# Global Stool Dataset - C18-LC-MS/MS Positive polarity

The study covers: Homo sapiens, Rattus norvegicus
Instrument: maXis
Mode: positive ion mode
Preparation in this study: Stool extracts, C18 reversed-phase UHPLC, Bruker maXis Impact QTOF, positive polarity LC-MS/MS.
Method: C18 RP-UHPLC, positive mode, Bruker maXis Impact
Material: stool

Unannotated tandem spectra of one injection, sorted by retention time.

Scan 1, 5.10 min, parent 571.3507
TALL, > 50 %: [133.0897 / 177.1167]
MEDIUM, 15–50 %: [144.0811 / 102.0705 / 221.1455]
SHORT, ≤ 15 %: [155.1029 / 134.0934 / 180.1075 / 146.0984 / 124.0839 / 168.1038 / 166.0942 / 175.0999 / 305.1601]

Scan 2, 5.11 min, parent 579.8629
TALL, > 50 %: [133.0894 / 177.1174]
MEDIUM, 15–50 %: [180.1074 / 144.0811 / 102.0710 / 166.0945 / 155.1004 / 124.0844 / 146.0988]
SHORT, ≤ 15 %: [221.1464 / 188.1063 / 210.1214 / 131.0755 / 577.3615]

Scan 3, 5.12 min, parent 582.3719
TALL, > 50 %: [133.0902]
MEDIUM, 15–50 %: [177.1167 / 102.0708 / 124.0842 / 146.0991 / 155.1035]
SHORT, ≤ 15 %: [134.0942 / 180.1075 / 221.1441 / 175.1002 / 166.0941 / 178.1207 / 117.0952 / 111.0761]

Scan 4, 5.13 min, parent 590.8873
TALL, > 50 %: [133.0898 / 177.1171]
MEDIUM, 15–50 %: [144.0810 / 166.0945 / 221.1441 / 124.0849 / 102.0709]
SHORT, ≤ 15 %: [155.1032 / 146.0978 / 175.1020 / 188.1073 / 265.1725 / 199.1318 / 134.0938]

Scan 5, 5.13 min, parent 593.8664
TALL, > 50 %: [133.0900 / 177.1173 / 144.0807]
MEDIUM, 15–50 %: [166.0947 / 221.1452 / 102.0707]
SHORT, ≤ 15 %: [178.1207 / 188.1082 / 124.0840 / 155.1030 / 146.0980 / 134.0931 / 210.1220 / 131.0727]

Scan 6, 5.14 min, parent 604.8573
TALL, > 50 %: [604.8574]
SHORT, ≤ 15 %: [133.0900 / 144.0812 / 177.1175 / 166.0947 / 602.3482 / 188.1076 / 601.3422 / 221.1461 / 601.8466 / 180.1087 / 210.1214 / 178.1214 / 331.1837]

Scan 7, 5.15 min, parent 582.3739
TALL, > 50 %: [133.0903]
MEDIUM, 15–50 %: [102.0714 / 177.1176 / 124.0846]
SHORT, ≤ 15 %: [155.1035 / 146.0978 / 180.1065 / 111.0773 / 134.0933 / 221.1454 / 131.0754 / 178.1217 / 175.1033 / 199.1306]

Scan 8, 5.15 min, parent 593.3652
TALL, > 50 %: [133.0903 / 177.1174]
MEDIUM, 15–50 %: [144.0812]
SHORT, ≤ 15 %: [221.1455 / 124.0839 / 166.0956 / 188.1082 / 303.1788 / 102.0714 / 155.1033 / 180.1060 / 131.0749 / 134.0926 / 178.1219]

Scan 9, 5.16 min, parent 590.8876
TALL, > 50 %: [133.0900 / 177.1167]
MEDIUM, 15–50 %: [144.0818 / 166.0940 / 102.0716 / 221.1454]
SHORT, ≤ 15 %: [155.1039 / 124.0841 / 146.0997 / 175.0997 / 180.1077 / 188.1080 / 131.0746 / 134.0956]

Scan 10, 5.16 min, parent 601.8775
TALL, > 50 %: [133.0903 / 177.1168 / 144.0814]
MEDIUM, 15–50 %: [166.0950 / 221.1454 / 188.1075]
SHORT, ≤ 15 %: [180.1074 / 210.1216 / 124.0849 / 155.1015 / 175.1037 / 131.0746 / 199.1296 / 134.0935]

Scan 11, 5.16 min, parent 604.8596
TALL, > 50 %: [604.8584]
MEDIUM, 15–50 %: [133.0895 / 177.1176 / 144.0813]
SHORT, ≤ 15 %: [180.1055 / 166.0933 / 221.1441 / 602.3621 / 601.8652 / 155.1005 / 210.1215 / 124.0842 / 102.0718 / 603.2930]

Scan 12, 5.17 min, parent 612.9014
TALL, > 50 %: [133.0903 / 177.1173]
MEDIUM, 15–50 %: [144.0813 / 221.1447 / 166.0949]
SHORT, ≤ 15 %: [102.0709 / 155.1039 / 468.2616 / 124.0847 / 188.1089 / 199.1314 / 146.0976 / 180.1063 / 178.1182]

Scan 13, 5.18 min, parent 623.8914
TALL, > 50 %: [133.0903 / 177.1174 / 144.0811]
MEDIUM, 15–50 %: [166.0946 / 622.0501 / 188.1090 / 221.1459]
SHORT, ≤ 15 %: [180.1070 / 210.1228 / 155.1030 / 178.1199 / 146.0995 / 102.0710 / 232.1368]

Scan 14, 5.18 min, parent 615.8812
TALL, > 50 %: [133.0901 / 177.1170]
MEDIUM, 15–50 %: [144.0813 / 166.0942 / 221.1456]
SHORT, ≤ 15 %: [102.0709 / 188.1084 / 155.1025 / 134.0928 / 178.1219 / 124.0842 / 146.0977 / 175.1018 / 199.1300]

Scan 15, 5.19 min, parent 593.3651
TALL, > 50 %: [177.1162 / 133.0908 / 180.1076 / 303.1809]
MEDIUM, 15–50 %: [166.0951 / 591.3364 / 246.1231 / 423.2274 / 344.1822 / 144.0842 / 298.1703 / 168.1061 / 126.0973 / 188.1068]

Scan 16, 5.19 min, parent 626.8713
TALL, > 50 %: [626.8732]
SHORT, ≤ 15 %: [133.0896 / 144.0813 / 177.1173 / 166.0949 / 624.3630 / 623.8657 / 623.3574 / 188.1088 / 221.1446 / 180.1064 / 624.8724 / 210.1228 / 178.1194]

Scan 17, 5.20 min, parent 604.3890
TALL, > 50 %: [133.0905]
MEDIUM, 15–50 %: [177.1171 / 102.0715 / 124.0855 / 155.1045 / 146.0980]
SHORT, ≤ 15 %: [134.0927 / 111.0765 / 221.1449 / 180.1067 / 175.1027 / 159.1062 / 199.1314 / 117.0956]

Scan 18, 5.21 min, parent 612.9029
TALL, > 50 %: [133.0900 / 177.1172]
MEDIUM, 15–50 %: [144.0813 / 166.0947 / 221.1447 / 102.0712 / 124.0843]
SHORT, ≤ 15 %: [146.0979 / 155.1043 / 134.0937 / 175.1013 / 180.1083 / 199.1313 / 265.1719]

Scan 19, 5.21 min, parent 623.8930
TALL, > 50 %: [133.0906 / 177.1178 / 144.0817 / 622.0517 / 166.0944]
MEDIUM, 15–50 %: [188.1074 / 221.1456 / 180.1073 / 210.1217]
SHORT, ≤ 15 %: [155.1036 / 311.1491 / 134.0947 / 102.0707 / 124.0837]

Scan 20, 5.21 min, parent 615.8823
TALL, > 50 %: [133.0900 / 177.1174]
MEDIUM, 15–50 %: [144.0806 / 166.0950 / 221.1448]
SHORT, ≤ 15 %: [188.1082 / 102.0714 / 134.0926 / 180.1068 / 178.1216 / 155.1035 / 168.1090 / 124.0844 / 265.1700]

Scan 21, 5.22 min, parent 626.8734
TALL, > 50 %: [626.8738]
MEDIUM, 15–50 %: [133.0898 / 177.1172]
SHORT, ≤ 15 %: [144.0818 / 166.0945 / 180.1067 / 623.3416 / 221.1444 / 188.1080 / 155.1045 / 124.0844 / 624.3689 / 623.8753 / 178.1190]

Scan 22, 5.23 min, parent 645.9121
TALL, > 50 %: [133.0912 / 177.1188 / 144.0825]
MEDIUM, 15–50 %: [166.0965 / 221.1476 / 188.1095]
SHORT, ≤ 15 %: [210.1239 / 102.0725 / 265.1749 / 178.1220 / 232.1393 / 124.0845 / 155.1055 / 134.0947]

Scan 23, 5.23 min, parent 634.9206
TALL, > 50 %: [133.0914 / 177.1192]
MEDIUM, 15–50 %: [144.0822 / 221.1473 / 155.1051 / 102.0726 / 166.0964 / 124.0856]
SHORT, ≤ 15 %: [146.0986 / 188.1104 / 178.1229 / 175.1022 / 131.0756 / 134.0953]

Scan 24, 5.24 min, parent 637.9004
TALL, > 50 %: [133.0915 / 177.1189]
MEDIUM, 15–50 %: [144.0821 / 166.0958 / 221.1465]
SHORT, ≤ 15 %: [102.0717 / 188.1103 / 124.0858 / 134.0952 / 155.1053 / 178.1224 / 146.0995 / 131.0755 / 265.1742]

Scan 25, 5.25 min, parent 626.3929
TALL, > 50 %: [133.0881]
MEDIUM, 15–50 %: [177.1152 / 102.0694 / 124.0826 / 146.0965 / 155.1010]
SHORT, ≤ 15 %: [175.0991 / 221.1412 / 180.1043 / 134.0923 / 131.0717 / 199.1281 / 111.0744 / 115.0775]

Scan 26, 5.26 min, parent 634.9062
TALL, > 50 %: [133.0881 / 177.1144]
MEDIUM, 15–50 %: [144.0789 / 510.2317 / 221.1415 / 102.0694 / 155.1009]
SHORT, ≤ 15 %: [166.0924 / 124.0827 / 146.0956 / 175.0983 / 188.1064 / 343.1352 / 131.0730]

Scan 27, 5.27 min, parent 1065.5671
TALL, > 50 %: [273.2264 / 163.0629 / 255.2156 / 145.0522 / 417.3446]
MEDIUM, 15–50 %: [1065.5671 / 325.1185 / 435.2823 / 579.4006 / 274.2299 / 418.3473 / 167.1094]
SHORT, ≤ 15 %: [903.5133 / 399.3329]

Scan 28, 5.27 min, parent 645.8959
TALL, > 50 %: [133.0883 / 177.1157]
MEDIUM, 15–50 %: [144.0792 / 166.0931 / 188.1054]
SHORT, ≤ 15 %: [221.1400 / 102.0694 / 124.0824 / 155.1005 / 175.0995 / 180.1045 / 146.0964 / 199.1291 / 131.0705]

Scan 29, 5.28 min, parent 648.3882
TALL, > 50 %: [133.0855]
MEDIUM, 15–50 %: [177.1114 / 102.0669 / 155.0983 / 124.0797 / 146.0929]
SHORT, ≤ 15 %: [221.1366 / 175.0950 / 134.0879 / 199.1245 / 131.0699 / 111.0720 / 166.0872 / 117.0898]

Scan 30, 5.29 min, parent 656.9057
TALL, > 50 %: [133.0853 / 177.1111]
MEDIUM, 15–50 %: [144.0761 / 166.0891 / 155.0982 / 221.1372 / 102.0675]
SHORT, ≤ 15 %: [124.0803 / 188.1018 / 146.0927 / 134.0880 / 199.1235 / 175.0957 / 178.1139]

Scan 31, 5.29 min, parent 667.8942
TALL, > 50 %: [133.0856 / 177.1110 / 144.0758]
MEDIUM, 15–50 %: [166.0885 / 188.1020 / 221.1371]
SHORT, ≤ 15 %: [210.1148 / 155.0992 / 178.1137 / 134.0889 / 265.1642 / 175.0944 / 232.1298 / 124.0793]

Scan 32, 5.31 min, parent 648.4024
TALL, > 50 %: [133.0878]
MEDIUM, 15–50 %: [177.1139 / 102.0689 / 124.0823 / 155.1006 / 146.0947]
SHORT, ≤ 15 %: [221.1402 / 131.0726 / 180.1051 / 111.0739 / 134.0909 / 178.1183 / 199.1267 / 175.0977]

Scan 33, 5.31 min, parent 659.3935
TALL, > 50 %: [133.0872 / 177.1143]
MEDIUM, 15–50 %: [144.0789 / 166.0915 / 221.1410 / 102.0687]
SHORT, ≤ 15 %: [155.0996 / 188.1047 / 178.1167 / 124.0819 / 175.0980 / 146.0955 / 131.0712 / 265.1679]

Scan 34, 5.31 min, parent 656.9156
TALL, > 50 %: [133.0875 / 177.1138]
MEDIUM, 15–50 %: [144.0778 / 166.0911 / 221.1408 / 155.1003 / 124.0825]
SHORT, ≤ 15 %: [102.0677 / 146.0947 / 188.1054 / 134.0911 / 131.0720 / 175.0959 / 178.1141]

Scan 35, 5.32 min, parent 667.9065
TALL, > 50 %: [133.0874 / 177.1139 / 144.0784]
MEDIUM, 15–50 %: [166.0912 / 188.1051 / 221.1410]
SHORT, ≤ 15 %: [155.0999 / 102.0693 / 146.0949 / 131.0720 / 210.1161 / 232.1316 / 265.1668 / 124.0826]

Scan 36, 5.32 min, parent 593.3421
TALL, > 50 %: [344.1773 / 593.3433 / 343.1692]
MEDIUM, 15–50 %: [468.2556 / 345.1830 / 469.2612 / 470.2708]
SHORT, ≤ 15 %: [346.1869 / 471.2723 / 591.3233 / 285.1637 / 166.0868 / 180.1034 / 466.2387]

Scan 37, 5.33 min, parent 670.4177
TALL, > 50 %: [133.0884 / 177.1146]
MEDIUM, 15–50 %: [124.0830 / 102.0695 / 155.1013 / 146.0960]
SHORT, ≤ 15 %: [221.1424 / 134.0914 / 175.0993 / 168.1088 / 131.0730 / 178.1176 / 199.1276 / 144.0806]

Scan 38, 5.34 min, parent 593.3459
TALL, > 50 %: [344.1799 / 343.1715]
MEDIUM, 15–50 %: [593.3444 / 468.2594 / 345.1846 / 469.2649 / 470.2724]
SHORT, ≤ 15 %: [346.1896 / 180.1044 / 591.3293 / 466.2391 / 166.0883 / 285.1659 / 471.2773]

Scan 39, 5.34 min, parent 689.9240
TALL, > 50 %: [133.0884 / 177.1151 / 144.0793]
MEDIUM, 15–50 %: [166.0930 / 188.1060 / 221.1424]
SHORT, ≤ 15 %: [210.1199 / 134.0919 / 232.1330 / 175.0996 / 265.1691 / 178.1180 / 131.0735 / 155.1015]

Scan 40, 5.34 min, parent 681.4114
TALL, > 50 %: [133.0883 / 177.1152]
MEDIUM, 15–50 %: [144.0793 / 166.0925 / 221.1424]
SHORT, ≤ 15 %: [188.1057 / 155.1010 / 102.0698 / 124.0823 / 134.0916 / 178.1189 / 175.0992 / 146.0952 / 131.0711]

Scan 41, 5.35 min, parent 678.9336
TALL, > 50 %: [133.0885 / 177.1145]
MEDIUM, 15–50 %: [144.0795 / 221.1418 / 166.0924 / 155.1008]
SHORT, ≤ 15 %: [102.0701 / 124.0833 / 188.1055 / 175.0991 / 199.1283 / 146.0962 / 265.1686 / 131.0721]

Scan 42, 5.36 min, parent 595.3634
TALL, > 50 %: [470.2781 / 345.1897 / 595.3649]
MEDIUM, 15–50 %: [471.2790 / 344.1806]
SHORT, ≤ 15 %: [346.1914 / 343.1726 / 472.2809 / 166.0896 / 593.3458 / 469.2658 / 468.2589 / 180.1053 / 126.0935]

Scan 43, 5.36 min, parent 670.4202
TALL, > 50 %: [133.0883]
MEDIUM, 15–50 %: [177.1159 / 102.0696 / 124.0832 / 155.1018 / 146.0959]
SHORT, ≤ 15 %: [199.1293 / 221.1430 / 175.0979 / 134.0940 / 180.1038 / 168.1086 / 111.0756 / 117.0927]

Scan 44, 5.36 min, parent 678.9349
TALL, > 50 %: [133.0886 / 177.1157]
MEDIUM, 15–50 %: [144.0793 / 166.0926 / 102.0698 / 155.1003 / 221.1408]
SHORT, ≤ 15 %: [124.0832 / 146.0963 / 175.0986 / 188.1064 / 117.0954 / 199.1283 / 131.0724]

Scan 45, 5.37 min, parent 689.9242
TALL, > 50 %: [133.0887 / 177.1147]
MEDIUM, 15–50 %: [144.0793 / 124.0827 / 166.0930 / 221.1407 / 102.0702 / 155.1008 / 146.0963]
SHORT, ≤ 15 %: [188.1073 / 175.0999 / 199.1287 / 265.1718 / 178.1176]

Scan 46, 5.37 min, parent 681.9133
TALL, > 50 %: [133.0885]
MEDIUM, 15–50 %: [177.1154 / 144.0784 / 166.0931 / 221.1423]
SHORT, ≤ 15 %: [134.0919 / 155.1017 / 188.1061 / 178.1231 / 180.1067 / 210.1212 / 175.0999 / 222.1445 / 117.0936]

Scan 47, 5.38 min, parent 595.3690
TALL, > 50 %: [470.2804 / 345.1909 / 471.2806 / 595.3666]
MEDIUM, 15–50 %: [346.1922]
SHORT, ≤ 15 %: [166.0894 / 344.1795 / 472.2814 / 180.1052 / 126.0938 / 303.1765 / 347.1932 / 343.1717 / 285.1659]

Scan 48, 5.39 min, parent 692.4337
TALL, > 50 %: [133.0887 / 177.1156]
MEDIUM, 15–50 %: [124.0830 / 102.0697 / 155.1017 / 146.0956]
SHORT, ≤ 15 %: [221.1423 / 175.0991 / 134.0914 / 131.0719 / 117.0935 / 199.1275 / 178.1184 / 113.0626]

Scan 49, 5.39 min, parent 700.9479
TALL, > 50 %: [133.0886 / 177.1157]
MEDIUM, 15–50 %: [144.0792 / 166.0932 / 221.1427 / 102.0698]
SHORT, ≤ 15 %: [155.1019 / 124.0828 / 188.1059 / 175.0992 / 146.0963 / 178.1197 / 199.1288 / 131.0728]

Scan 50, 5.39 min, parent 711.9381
TALL, > 50 %: [133.0887 / 177.1156 / 144.0790]
MEDIUM, 15–50 %: [166.0926 / 221.1427 / 188.1068 / 210.1197]
SHORT, ≤ 15 %: [232.1329 / 155.1019 / 309.1969 / 178.1186 / 265.1695 / 124.0828 / 254.1480]

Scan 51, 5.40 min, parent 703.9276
TALL, > 50 %: [133.0887 / 177.1151]
MEDIUM, 15–50 %: [144.0794 / 166.0924 / 221.1427 / 188.1069]
SHORT, ≤ 15 %: [124.0826 / 102.0699 / 146.0972 / 131.0729 / 155.1014 / 210.1193 / 134.0918 / 175.1003]

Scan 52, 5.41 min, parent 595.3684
TALL, > 50 %: [470.2790 / 345.1900 / 595.3653 / 471.2793]
MEDIUM, 15–50 %: [346.1918]
SHORT, ≤ 15 %: [166.0896 / 472.2812 / 344.1794 / 180.1050 / 126.0935 / 303.1755 / 347.1935 / 327.1768 / 470.9887]

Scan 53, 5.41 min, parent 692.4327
TALL, > 50 %: [133.0885 / 177.1154]
MEDIUM, 15–50 %: [102.0697 / 124.0823 / 155.0998]
SHORT, ≤ 15 %: [146.0952 / 134.0901 / 175.0999 / 111.0754 / 221.1408 / 131.0717 / 117.0932 / 180.1059 / 113.0633]

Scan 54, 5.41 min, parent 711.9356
TALL, > 50 %: [133.0885 / 177.1149]
MEDIUM, 15–50 %: [155.1013 / 144.0792 / 102.0698 / 124.0829 / 146.0965 / 221.1412]
SHORT, ≤ 15 %: [166.0925 / 188.1067 / 175.0992 / 134.0914 / 199.1276 / 210.1199]

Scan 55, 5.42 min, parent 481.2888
TALL, > 50 %: [133.0883 / 177.1145]
MEDIUM, 15–50 %: [102.0692 / 124.0827 / 315.2368 / 144.0798 / 187.1499 / 309.1894 / 146.0959 / 233.1561 / 173.1356 / 221.1406 / 145.1037 / 159.1187]

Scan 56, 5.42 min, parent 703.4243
TALL, > 50 %: [133.0885 / 177.1144]
MEDIUM, 15–50 %: [144.0794 / 180.1049 / 166.0914 / 221.1409 / 102.0697]
SHORT, ≤ 15 %: [155.1033 / 178.1152 / 131.0714 / 210.1207 / 124.0836 / 265.1681 / 134.0931]

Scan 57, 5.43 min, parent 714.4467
TALL, > 50 %: [133.0889]
MEDIUM, 15–50 %: [177.1151 / 102.0702 / 124.0826 / 155.1015 / 146.0958]
SHORT, ≤ 15 %: [221.1416 / 131.0730 / 134.0927 / 117.0923 / 175.0987 / 168.1086 / 199.1262 / 144.0789]

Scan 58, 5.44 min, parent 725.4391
TALL, > 50 %: [133.0886 / 177.1151]
MEDIUM, 15–50 %: [144.0794 / 166.0926 / 221.1420 / 188.1068]
SHORT, ≤ 15 %: [155.1017 / 102.0697 / 124.0827 / 134.0921 / 175.0991 / 199.1290 / 265.1690 / 210.1181]

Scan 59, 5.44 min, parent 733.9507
TALL, > 50 %: [133.0887 / 177.1154 / 144.0795 / 166.0926]
MEDIUM, 15–50 %: [188.1064 / 221.1418 / 210.1201]
SHORT, ≤ 15 %: [232.1343 / 265.1693 / 134.0937 / 175.0991 / 309.1974 / 124.0826 / 178.1178]

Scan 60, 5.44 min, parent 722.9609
TALL, > 50 %: [133.0887 / 177.1150]
MEDIUM, 15–50 %: [144.0792 / 221.1420]
SHORT, ≤ 15 %: [166.0920 / 155.1023 / 102.0697 / 188.1069 / 124.0828 / 146.0971 / 134.0915 / 199.1292 / 175.0993 / 131.0719]

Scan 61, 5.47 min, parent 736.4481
TALL, > 50 %: [133.0882 / 177.1146]
MEDIUM, 15–50 %: [124.0824 / 102.0696 / 155.1013 / 146.0958]
SHORT, ≤ 15 %: [221.1411 / 175.0977 / 168.1086 / 134.0932 / 144.0792 / 117.0936 / 131.0717 / 199.1283]

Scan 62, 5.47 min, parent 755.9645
TALL, > 50 %: [133.0882 / 177.1151 / 144.0793 / 166.0925]
MEDIUM, 15–50 %: [221.1418 / 188.1058 / 210.1194 / 232.1342]
SHORT, ≤ 15 %: [178.1180 / 124.0828 / 254.1474 / 131.0728 / 102.0691 / 701.4080]

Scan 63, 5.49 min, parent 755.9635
TALL, > 50 %: [133.0883 / 177.1147 / 144.0792]
MEDIUM, 15–50 %: [166.0928 / 188.1054 / 221.1414 / 210.1180]
SHORT, ≤ 15 %: [155.1013 / 232.1334 / 178.1189 / 254.1507 / 102.0694 / 265.1677 / 131.0725]

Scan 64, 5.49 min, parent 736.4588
TALL, > 50 %: [133.0884 / 177.1143]
MEDIUM, 15–50 %: [155.1013 / 102.0699 / 124.0829 / 146.0943]
SHORT, ≤ 15 %: [221.1411 / 180.1048 / 199.1244 / 131.0725 / 168.1085 / 178.1176 / 144.0778 / 134.0908]

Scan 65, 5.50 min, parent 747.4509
TALL, > 50 %: [133.0877 / 177.1152]
MEDIUM, 15–50 %: [180.1049 / 144.0794 / 166.0919 / 221.1414 / 188.1056 / 102.0684]
SHORT, ≤ 15 %: [134.0909 / 175.0998 / 146.0974 / 199.1275 / 131.0709 / 155.1001]

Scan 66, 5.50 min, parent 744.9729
TALL, > 50 %: [133.0883 / 177.1145]
MEDIUM, 15–50 %: [180.1055 / 144.0790 / 221.1393 / 155.1021 / 166.0938 / 124.0826 / 102.0700 / 188.1058]
SHORT, ≤ 15 %: [131.0718 / 265.1702 / 168.1093 / 303.1704]

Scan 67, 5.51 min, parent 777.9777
TALL, > 50 %: [133.0881 / 177.1152 / 144.0791]
MEDIUM, 15–50 %: [166.0923 / 221.1413 / 188.1060 / 210.1194 / 232.1321]
SHORT, ≤ 15 %: [155.1012 / 134.0919 / 265.1698 / 254.1469 / 124.0825 / 131.0736]

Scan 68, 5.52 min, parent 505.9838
TALL, > 50 %: [133.0882 / 102.0699]
MEDIUM, 15–50 %: [177.1153 / 124.0828]
SHORT, ≤ 15 %: [146.0969 / 155.1015 / 221.1425 / 134.0909 / 168.1059 / 180.1055 / 111.0752 / 178.1190 / 113.0615 / 117.0936]

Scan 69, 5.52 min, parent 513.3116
TALL, > 50 %: [133.0883]
MEDIUM, 15–50 %: [102.0691 / 177.1145 / 124.0824 / 144.0781]
SHORT, ≤ 15 %: [155.1027 / 146.0954 / 393.2170 / 221.1428 / 437.2454 / 481.2680 / 166.0933 / 349.1891 / 168.1076]

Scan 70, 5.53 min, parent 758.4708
TALL, > 50 %: [133.0880 / 177.1147]
MEDIUM, 15–50 %: [102.0697 / 124.0824 / 146.0977 / 221.1421 / 155.1006]
SHORT, ≤ 15 %: [131.0699 / 175.0985 / 166.0937 / 180.1049 / 142.0889 / 178.1171 / 168.1073]

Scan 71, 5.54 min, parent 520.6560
TALL, > 50 %: [133.0881]
MEDIUM, 15–50 %: [102.0698 / 177.1147 / 124.0829]
SHORT, ≤ 15 %: [155.1017 / 146.0959 / 111.0754 / 144.0788 / 221.1410 / 134.0918 / 178.1185 / 166.0909 / 115.0776 / 175.0995]

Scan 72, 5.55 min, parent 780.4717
TALL, > 50 %: [133.0878 / 177.1146]
MEDIUM, 15–50 %: [102.0692 / 124.0831 / 155.1014 / 146.0966 / 221.1427 / 144.0779]
SHORT, ≤ 15 %: [199.1279 / 166.0905 / 210.1161 / 180.1041 / 131.0734 / 178.1190]

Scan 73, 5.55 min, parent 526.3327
TALL, > 50 %: [133.0880 / 177.1147]
MEDIUM, 15–50 %: [102.0693 / 124.0826 / 144.0789 / 146.0962 / 221.1415]
SHORT, ≤ 15 %: [166.0924 / 155.1006 / 437.2431 / 481.2706 / 393.2138 / 349.1892 / 134.0904]

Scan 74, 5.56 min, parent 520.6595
TALL, > 50 %: [133.0882 / 102.0696]
MEDIUM, 15–50 %: [177.1146 / 124.0828 / 146.0957 / 155.1010]
SHORT, ≤ 15 %: [221.1414 / 180.1046 / 111.0751 / 134.0914 / 178.1174 / 131.0730 / 175.0984 / 117.0929]

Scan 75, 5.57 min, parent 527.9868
TALL, > 50 %: [133.0876 / 177.1139]
MEDIUM, 15–50 %: [102.0692 / 124.0824 / 144.0780 / 221.1416]
SHORT, ≤ 15 %: [146.0955 / 155.0989 / 437.2394 / 481.2704 / 393.2180 / 166.0908 / 349.1898 / 131.0715]

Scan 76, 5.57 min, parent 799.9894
TALL, > 50 %: [133.0884 / 177.1145]
MEDIUM, 15–50 %: [144.0789 / 166.0921 / 102.0700 / 221.1414 / 124.0818 / 155.1018]
SHORT, ≤ 15 %: [146.0946 / 131.0724 / 188.1056 / 175.0991 / 199.1287 / 210.1190]

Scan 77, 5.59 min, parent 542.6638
TALL, > 50 %: [133.0882 / 177.1149]
MEDIUM, 15–50 %: [102.0698 / 124.0832 / 144.0789 / 146.0962]
SHORT, ≤ 15 %: [221.1417 / 155.1015 / 437.2450 / 166.0924 / 349.1888 / 393.2141 / 168.1101 / 525.3029]

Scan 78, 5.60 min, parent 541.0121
TALL, > 50 %: [133.0882 / 177.1152]
MEDIUM, 15–50 %: [102.0690 / 124.0835 / 144.0795 / 146.0965 / 155.1025]
SHORT, ≤ 15 %: [221.1417 / 166.0919 / 349.1900 / 168.1080 / 437.2449 / 393.2183 / 481.2683]

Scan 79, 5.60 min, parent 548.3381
TALL, > 50 %: [133.0884 / 177.1152]
MEDIUM, 15–50 %: [102.0699 / 124.0826 / 144.0789 / 146.0954 / 155.1011 / 166.0929]
SHORT, ≤ 15 %: [221.1416 / 188.1071 / 134.0912 / 175.0989 / 131.0706 / 168.1079]

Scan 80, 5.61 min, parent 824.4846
TALL, > 50 %: [824.4868]
MEDIUM, 15–50 %: [133.0880 / 177.1148 / 144.0801 / 166.0932]
SHORT, ≤ 15 %: [155.1006 / 188.1065 / 124.0829 / 221.1431 / 822.4728 / 131.0724 / 102.0687 / 117.0934 / 146.0955]

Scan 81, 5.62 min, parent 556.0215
TALL, > 50 %: [133.0886 / 177.1154]
MEDIUM, 15–50 %: [102.0699 / 124.0831 / 144.0789 / 146.0965 / 166.0927 / 221.1421]
SHORT, ≤ 15 %: [155.1024 / 393.2195 / 437.2455 / 481.2721 / 134.0923 / 525.2985]

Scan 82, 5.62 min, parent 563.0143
TALL, > 50 %: [133.0885 / 177.1151 / 144.0795]
MEDIUM, 15–50 %: [166.0934 / 188.1061 / 102.0703 / 124.0827 / 221.1422]
SHORT, ≤ 15 %: [146.0975 / 155.1024 / 210.1200 / 196.0887 / 393.2186 / 523.2855]

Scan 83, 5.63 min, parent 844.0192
TALL, > 50 %: [133.0889 / 177.1154 / 144.0798]
MEDIUM, 15–50 %: [166.0933 / 188.1073 / 221.1438 / 210.1199]
SHORT, ≤ 15 %: [232.1338 / 134.0924 / 265.1679 / 309.1973 / 178.1179 / 124.0833 / 102.0692]

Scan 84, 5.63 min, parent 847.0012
TALL, > 50 %: [847.0016]
MEDIUM, 15–50 %: [133.0885 / 177.1152]
SHORT, ≤ 15 %: [144.0797 / 166.0917 / 188.1063 / 844.5084 / 221.1429 / 844.0029 / 210.1178 / 254.1502 / 843.4902 / 265.1722 / 232.1314]

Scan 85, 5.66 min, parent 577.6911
TALL, > 50 %: [133.0889 / 177.1159 / 144.0798]
MEDIUM, 15–50 %: [166.0933 / 188.1063 / 102.0701 / 124.0826 / 221.1429]
SHORT, ≤ 15 %: [210.1200 / 134.0923 / 254.1489 / 146.0959 / 155.1011 / 481.2751]

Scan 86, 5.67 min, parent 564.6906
TALL, > 50 %: [133.0888]
MEDIUM, 15–50 %: [177.1158 / 102.0703 / 124.0839 / 146.0959 / 155.1018]
SHORT, ≤ 15 %: [111.0760 / 131.0725 / 117.0930 / 134.0908 / 178.1197 / 168.1079 / 221.1413 / 175.0994]

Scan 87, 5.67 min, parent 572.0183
TALL, > 50 %: [133.0888]
MEDIUM, 15–50 %: [177.1159 / 102.0701 / 124.0840 / 144.0799 / 146.0961 / 221.1432]
SHORT, ≤ 15 %: [166.0934 / 437.2456 / 130.0694 / 175.1004 / 444.2281 / 178.1167 / 155.1031]

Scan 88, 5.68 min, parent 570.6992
TALL, > 50 %: [133.0897 / 177.1155]
MEDIUM, 15–50 %: [102.0709 / 124.0827 / 144.0793 / 146.0974]
SHORT, ≤ 15 %: [444.2242 / 221.1439 / 166.0923 / 349.1937 / 155.1024 / 175.1027 / 393.2143 / 130.0690]

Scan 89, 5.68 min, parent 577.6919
TALL, > 50 %: [133.0893 / 177.1163]
MEDIUM, 15–50 %: [102.0702 / 124.0835 / 146.0973 / 155.1020]
SHORT, ≤ 15 %: [144.0799 / 134.0939 / 166.0930 / 221.1432 / 131.0733 / 175.0985 / 111.0759 / 180.1068]

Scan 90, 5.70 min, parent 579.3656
TALL, > 50 %: [133.0886]
MEDIUM, 15–50 %: [177.1158 / 102.0701 / 124.0834 / 146.0974]
SHORT, ≤ 15 %: [155.1023 / 221.1411 / 111.0749 / 134.0914 / 180.1069 / 144.0796 / 115.0785 / 166.0929 / 117.0938]

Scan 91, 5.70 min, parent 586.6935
TALL, > 50 %: [133.0888 / 177.1163]
MEDIUM, 15–50 %: [102.0703 / 144.0800 / 146.0959 / 124.0831 / 221.1421 / 166.0925 / 155.1025]
SHORT, ≤ 15 %: [180.1064 / 481.2749 / 168.1090 / 131.0726 / 178.1196]
